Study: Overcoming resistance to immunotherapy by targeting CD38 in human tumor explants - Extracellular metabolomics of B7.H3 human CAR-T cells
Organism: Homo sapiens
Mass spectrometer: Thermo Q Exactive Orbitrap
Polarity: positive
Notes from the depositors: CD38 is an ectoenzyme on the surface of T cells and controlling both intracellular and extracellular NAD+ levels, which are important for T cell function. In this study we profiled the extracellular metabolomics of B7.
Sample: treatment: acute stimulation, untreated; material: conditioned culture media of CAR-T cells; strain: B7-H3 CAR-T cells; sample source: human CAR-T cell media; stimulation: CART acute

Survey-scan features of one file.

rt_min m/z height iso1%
5.40 217.097 1.0e6 -
5.40 111.055 1.0e6 -
5.40 313.152 4.3e5 -
5.40 452.176 4.2e5 -
5.40 363.229 3.9e5 -
5.40 370.078 3.8e5 -
5.42 144.102 2.7e6 -
5.42 258.108 1.5e6 -
5.42 262.165 1.4e6 -
5.42 291.170 1.3e6 -
5.42 345.130 4.6e5 -
5.42 436.163 4.5e5 -
5.42 94.065 3.8e5 -
5.42 187.144 3.3e5 -
5.44 132.094 2.1e6 -
5.44 245.150 1.8e6 -
5.44 466.201 1.0e6 -
5.44 174.089 5.9e5 -
5.45 132.085 1.6e6 -
5.45 136.076 1.4e6 -
5.45 420.150 9.5e5 -
5.45 86.088 4.7e5 -
5.45 120.044 3.7e5 -
5.47 192.066 2.5e6 16
5.47 304.083 5.9e5 -
5.47 343.064 5.0e5 -
5.47 115.123 3.4e5 -
5.49 138.116 1.6e6 -
5.49 146.060 6.9e5 -
5.49 319.116 5.3e5 -
5.51 142.069 7.4e5 -
5.51 269.124 6.3e5 -
5.51 232.082 4.7e5 -
5.51 210.079 3.4e5 -
5.53 86.094 2.2e6 -
5.53 132.112 1.3e6 -
5.53 86.075 8.3e5 -
5.53 102.066 6.5e5 -
5.55 230.114 1.2e6 -
5.55 270.145 6.1e5 -
5.55 421.153 3.1e5 -
5.57 132.062 2.9e6 -
5.57 86.099 1.8e6 -
5.57 231.074 5.0e5 -
5.57 132.126 3.7e5 -
5.59 132.143 2.8e6 -
5.59 132.092 1.2e6 -
5.59 132.089 7.7e5 -
5.59 252.034 7.1e5 -
5.61 127.087 2.2e6 -
5.61 392.172 4.6e5 -
5.61 113.071 4.5e5 -
5.61 143.081 4.3e5 -
5.61 97.076 4.0e5 -
5.61 109.076 3.3e5 -
5.63 527.225 4.7e5 -
5.63 243.097 4.4e5 -
5.63 197.092 3.2e5 -
5.65 198.113 3.8e5 -
5.65 174.076 3.4e5 -
5.65 244.154 3.2e5 -
5.67 320.134 1.1e6 -
5.67 112.112 3.2e5 -
5.68 687.214 5.2e5 35
5.68 227.086 4.7e5 -
5.68 184.108 3.7e5 -
5.68 230.066 3.2e5 -
5.70 294.101 1.7e6 14
5.70 245.077 4.9e5 -
5.70 308.117 4.3e5 -
5.70 204.133 3.7e5 -
5.70 192.087 3.5e5 -
5.72 125.071 2.2e6 9
5.72 202.119 1.1e6 -
5.72 277.066 7.5e5 -
5.72 151.144 6.6e5 -
5.72 199.089 6.3e5 -
5.72 271.110 5.5e5 -
5.72 215.066 5.3e5 -
5.72 285.108 5.0e5 -
5.72 152.047 4.4e5 -
5.72 215.103 4.0e5 -
5.72 200.092 3.9e5 -
5.72 216.123 3.5e5 -
5.72 314.107 3.3e5 -
5.74 526.223 1.7e6 -
5.74 239.139 1.6e6 -
5.74 370.234 1.6e6 -
5.74 163.071 9.3e5 -
5.74 144.066 7.5e5 -
5.74 186.076 7.0e5 -
5.74 176.092 4.4e5 -
5.74 310.113 3.3e5 -
5.74 276.090 3.2e5 -
5.76 158.081 1.4e6 -
5.76 194.085 1.3e6 -
5.76 214.091 8.8e5 -
5.76 275.124 4.6e5 -
5.76 129.105 4.4e5 -
5.76 396.130 4.0e5 -
5.76 152.071 3.8e5 -
5.76 313.176 3.8e5 -
5.76 140.082 3.7e5 -
5.76 137.082 3.5e5 -
5.76 232.082 3.5e5 -
5.76 182.093 3.2e5 -
5.76 123.041 3.1e5 -
5.76 155.107 3.1e5 -
5.78 123.055 1.4e6 -
5.78 160.097 1.1e6 -
5.78 128.954 7.5e5 -
5.78 286.140 7.4e5 -
5.78 217.118 5.6e5 -
5.78 202.217 5.3e5 -
5.78 85.028 3.6e5 -
5.78 358.197 3.6e5 -
5.78 202.180 3.4e5 -
5.78 168.138 3.3e5 -
5.80 112.051 1.5e6 -
5.82 203.055 5.2e5 -
5.82 220.082 3.5e5 -
5.82 134.118 3.5e5 -
5.86 193.155 2.7e6 -
5.86 106.086 1.3e6 -
5.86 265.118 4.1e5 -
5.86 187.225 3.5e5 -
5.86 392.288 3.4e5 -
5.88 118.082 2.1e6 -
5.88 350.182 1.7e6 -
5.88 195.038 7.4e5 -
5.88 118.072 4.1e5 -
5.88 86.088 4.0e5 -
5.88 84.081 3.3e5 -
5.88 244.093 3.3e5 -
5.89 304.150 1.6e6 -
5.89 118.079 9.9e5 -
5.91 329.142 4.0e5 -
5.93 80.050 1.0e6 -
5.93 142.123 5.8e5 -
5.93 326.192 4.9e5 -
5.95 176.066 1.9e6 -
5.95 118.053 1.7e6 -
5.95 87.094 1.5e6 -
5.95 176.139 1.0e6 -
5.95 115.076 6.9e5 -
5.95 177.058 4.2e5 -
5.95 236.163 4.2e5 -
5.97 118.095 6.7e5 -
5.97 416.261 3.9e5 -
5.97 291.070 3.8e5 -
5.97 514.313 3.2e5 -
5.99 82.065 8.7e5 -
5.99 288.192 8.3e5 -
5.99 223.165 6.8e5 -
5.99 156.042 5.4e5 -
6.01 118.120 1.9e6 -
6.01 132.111 1.8e6 -
6.01 132.085 1.1e6 -
6.01 86.118 8.6e5 -
6.01 86.101 5.8e5 -
6.03 86.094 2.2e6 -
6.03 86.100 1.2e6 -
6.03 132.119 1.1e6 -
6.03 217.082 9.6e5 -
6.03 86.105 4.4e5 -
6.05 257.147 2.5e6 -
6.05 132.113 9.1e5 -
6.05 258.109 4.8e5 -
6.05 210.079 3.6e5 -
6.07 133.108 1.9e6 -
6.07 132.090 7.9e5 -
6.07 87.103 5.5e5 -
6.07 269.088 4.9e5 -
6.07 358.197 4.5e5 -
6.09 118.072 8.5e5 -
6.09 118.101 7.8e5 -
6.09 276.108 7.5e5 -
6.09 371.237 3.6e5 -
6.10 140.068 2.5e6 -
6.10 132.144 1.4e6 -
6.10 118.122 1.3e6 -
6.10 118.093 1.3e6 -
6.10 171.028 3.6e5 -
6.12 233.113 1.2e6 -
6.12 185.165 5.1e5 -
6.14 225.087 1.7e6 -
6.14 248.149 9.6e5 -
6.14 132.113 4.6e5 -
6.14 180.087 4.6e5 -
6.14 118.096 3.9e5 -
6.16 181.097 7.7e5 -
6.16 205.085 5.7e5 -
6.18 90.066 9.2e5 -
6.18 277.103 4.1e5 -
6.18 237.196 4.0e5 -
6.18 289.055 3.9e5 -
6.20 337.162 4.4e5 -
6.20 290.123 3.4e5 -
6.20 234.149 3.2e5 -
6.22 150.049 7.1e5 -
6.22 223.108 6.8e5 -
6.22 115.054 6.2e5 -
6.22 228.098 6.2e5 -
6.22 325.122 3.2e5 -
6.24 170.060 2.3e6 -
6.24 150.052 2.2e6 -
6.24 109.063 1.5e6 -
6.24 227.079 1.2e6 -
6.24 188.061 1.1e6 -
6.24 206.095 1.0e6 -
6.24 173.056 1.0e6 -
6.24 188.078 1.0e6 -
6.24 205.105 9.9e5 -
6.24 322.107 6.1e5 -
6.24 239.086 4.9e5 -
6.24 150.077 4.3e5 -
6.24 377.145 4.3e5 -
6.24 74.024 3.9e5 -
6.24 155.075 3.9e5 -
6.24 188.001 3.5e5 -
6.26 409.187 1.8e6 25
6.26 205.107 1.3e6 -
6.26 249.061 1.2e6 -
6.26 117.057 9.4e5 -
6.26 273.160 5.8e5 -
6.26 150.070 4.1e5 -
6.26 249.108 3.6e5 -
6.28 217.105 5.6e5 -
6.28 205.111 4.3e5 -
6.30 243.053 7.5e5 -
6.30 189.067 6.3e5 -
6.30 183.077 5.9e5 -
6.30 150.046 4.3e5 -
6.30 75.026 3.8e5 -
6.32 132.081 3.5e6 -
6.32 143.073 1.2e6 -
6.32 150.107 1.1e6 -
6.32 142.065 8.5e5 -
6.32 160.108 8.1e5 -
6.32 140.044 6.4e5 -
6.32 154.050 5.4e5 -
6.32 232.101 5.4e5 -
6.32 107.066 4.8e5 -
6.32 185.065 4.3e5 -
6.32 145.072 3.4e5 -
6.33 130.065 9.5e5 -
6.33 133.027 8.7e5 -
6.33 156.066 7.6e5 -
6.33 85.028 5.4e5 -
6.33 177.102 3.6e5 -
6.33 195.077 3.4e5 -
6.35 171.077 3.6e6 10
6.35 151.058 3.3e6 -
6.35 109.063 2.5e6 -
6.35 282.120 1.8e6 31
6.35 142.098 1.7e6 -
6.35 184.108 8.8e5 -
6.35 194.023 7.5e5 -
6.35 218.121 7.2e5 -
6.35 145.084 6.2e5 -
6.35 160.095 5.6e5 -
6.35 105.001 4.3e5 -
6.35 176.057 3.2e5 -
6.37 125.071 2.6e6 -
6.37 87.026 2.1e6 -
6.37 158.068 2.1e6 -
6.37 155.069 2.0e6 -
6.37 208.118 1.9e6 -
6.37 151.055 1.4e6 -
6.37 134.031 1.1e6 -
6.37 105.037 1.1e6 -
6.37 213.087 9.3e5 -
6.37 206.095 9.3e5 -
6.37 100.051 6.7e5 -
6.37 205.082 6.2e5 -
6.37 132.012 6.2e5 -
6.37 160.076 5.9e5 -
6.37 115.021 5.7e5 -
6.37 151.123 5.0e5 -
6.37 388.190 4.5e5 -
6.37 196.097 4.2e5 -
6.37 158.077 3.2e5 -
6.39 138.055 1.9e6 10
6.39 291.116 4.9e5 -
6.39 191.085 4.2e5 -
6.39 74.060 4.0e5 -
6.41 203.139 4.9e5 -
6.41 157.072 4.6e5 -
6.43 133.027 8.2e5 -
6.43 241.082 7.6e5 -
6.43 152.065 3.6e5 -
6.45 334.093 3.3e5 -
6.47 150.011 6.3e5 -
6.47 213.123 5.8e5 -
6.47 217.118 4.6e5 -
6.47 371.148 3.2e5 -
6.49 221.092 1.5e6 -
6.49 186.076 9.5e5 -
6.49 178.123 7.5e5 -
6.49 270.135 7.4e5 -
6.49 253.079 7.2e5 -
6.49 282.049 4.7e5 -
6.51 130.050 2.8e6 -
6.51 238.109 1.5e6 14
6.51 187.072 1.1e6 -
6.51 374.109 7.6e5 -
6.51 113.048 4.6e5 -
6.51 374.136 4.5e5 -
6.53 175.054 3.0e6 -
6.53 204.087 1.6e6 -
6.53 253.109 1.1e6 -
6.53 275.091 8.9e5 -
6.53 203.082 7.9e5 -
6.53 222.097 7.5e5 -
6.53 199.064 5.1e5 -
6.53 373.113 4.0e5 -
6.54 266.075 3.5e6 14
6.54 90.091 2.6e6 -
6.54 125.071 2.4e6 -
6.54 232.082 1.9e6 12
6.54 221.113 8.3e5 -
6.54 273.108 7.7e5 -
6.54 230.102 4.8e5 -
6.54 237.113 4.3e5 -
6.54 121.069 3.5e5 -
6.54 130.061 3.3e5 -
6.56 167.082 1.6e6 -
6.58 189.087 7.0e5 -
6.58 307.076 4.0e5 -
6.58 348.066 3.9e5 -
6.58 334.178 3.5e5 -
6.58 112.055 3.2e5 -
6.60 141.066 3.4e6 7
6.60 159.077 3.0e6 9
6.60 90.055 3.0e6 -
6.60 104.071 2.9e6 -
6.60 269.124 7.4e5 -
6.60 302.152 5.0e5 -
6.60 86.060 4.4e5 -
6.60 263.124 4.2e5 -
6.60 212.103 3.4e5 -
6.62 178.108 5.4e5 -
6.64 205.132 3.6e5 -
6.64 171.149 3.6e5 -
6.66 153.066 2.1e6 9
6.66 172.133 2.1e6 10
6.66 119.082 9.8e5 -
6.66 160.097 9.2e5 -
6.66 186.095 5.3e5 -
6.66 168.066 3.4e5 -
6.66 214.071 3.3e5 -
6.70 261.108 7.5e5 -
6.70 245.066 3.3e5 -
6.72 114.091 1.6e6 9
6.72 286.105 7.8e5 -
6.72 127.087 7.6e5 -
6.72 177.087 5.7e5 -
6.72 210.160 4.6e5 -
6.72 155.107 3.9e5 -
6.72 109.101 3.8e5 -
6.72 264.108 3.3e5 -
6.74 199.072 6.0e5 -
6.74 154.086 4.6e5 -
6.74 222.088 4.0e5 -
6.74 392.288 3.4e5 -
6.78 239.139 1.9e6 -
6.78 174.039 8.7e5 -
6.78 276.090 7.3e5 22
6.78 263.076 7.1e5 -
6.78 243.060 5.2e5 -
6.78 145.072 5.0e5 -
6.80 168.138 5.1e5 -
6.80 261.121 4.2e5 -
6.80 133.072 3.2e5 -
6.80 212.103 3.2e5 -
6.81 267.059 4.6e5 -
6.81 200.053 3.5e5 -
6.83 186.160 1.2e6 11
6.83 237.087 1.1e6 13
6.85 170.093 2.9e6 -
6.85 158.154 1.6e6 10
6.85 134.081 1.2e6 -
6.85 234.077 1.2e6 -
6.85 228.196 9.9e5 -
6.85 166.098 7.0e5 -
6.85 146.045 6.7e5 -
6.85 137.071 5.7e5 -
6.85 236.055 4.0e5 -
6.87 158.081 2.8e6 7
6.87 144.982 1.6e6 -
6.87 146.981 6.6e5 -
6.87 172.108 5.4e5 -
6.87 188.056 4.1e5 -
6.87 175.119 4.0e5 -
6.87 142.050 3.4e5 -
6.89 203.139 1.1e6 -
6.89 172.061 5.8e5 -
6.91 202.119 1.3e6 13
6.91 74.024 1.2e6 -
6.91 267.145 6.0e5 -
